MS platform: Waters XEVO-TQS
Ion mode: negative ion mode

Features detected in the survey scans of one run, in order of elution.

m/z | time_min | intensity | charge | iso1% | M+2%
163.464 | 5.06 | 1.5e6 | - | - | -
245.368 | 5.06 | 1.4e6 | - | - | -
234.418 | 5.06 | 1.4e6 | - | - | -
202.720 | 5.06 | 1.3e6 | - | - | -
512.563 | 5.06 | 1.2e6 | - | - | -
95.388 | 5.06 | 1.2e6 | - | - | -
173.583 | 5.06 | 9.2e5 | - | - | -
233.329 | 5.10 | 4.6e6 | - | - | -
162.696 | 5.10 | 4.3e6 | - | - | -
162.952 | 5.10 | 4.1e6 | - | - | -
162.568 | 5.10 | 3.8e6 | - | - | -
162.760 | 5.10 | 3.6e6 | - | - | -
173.455 | 5.10 | 3.5e6 | - | - | -
174.095 | 5.10 | 2.3e6 | - | - | -
245.240 | 5.10 | 2.2e6 | - | - | -
233.521 | 5.10 | 2.2e6 | - | - | -
174.799 | 5.10 | 2.1e6 | - | - | -
282.892 | 5.10 | 1.7e6 | - | - | -
170.381 | 5.10 | 1.3e6 | - | - | -
196.893 | 5.10 | 9.8e5 | - | - | -
233.714 | 5.10 | 7.9e5 | - | - | -
293.329 | 5.13 | 2.2e6 | - | - | -
316.957 | 5.13 | 2.0e6 | - | - | -
132.789 | 5.13 | 1.9e6 | - | - | -
263.490 | 5.13 | 1.8e6 | - | - | -
246.969 | 5.13 | 1.6e6 | - | - | -
202.976 | 5.13 | 1.6e6 | - | - | -
244.792 | 5.13 | 1.6e6 | - | - | -
286.926 | 5.13 | 1.6e6 | - | - | -
202.784 | 5.17 | 1.3e6 | - | - | -
220.522 | 5.17 | 1.3e6 | - | - | -
216.552 | 5.17 | 1.1e6 | - | - | -
263.362 | 5.20 | 3.1e6 | - | - | -
244.728 | 5.20 | 2.3e6 | - | - | -
203.104 | 5.20 | 2.1e6 | - | - | -
293.457 | 5.20 | 1.2e6 | - | - | -
335.078 | 5.23 | 1.6e6 | - | - | -
183.060 | 5.23 | 1.4e6 | - | - | -
334.630 | 5.27 | 1.3e6 | - | - | -
194.715 | 5.30 | 1.6e6 | - | - | -
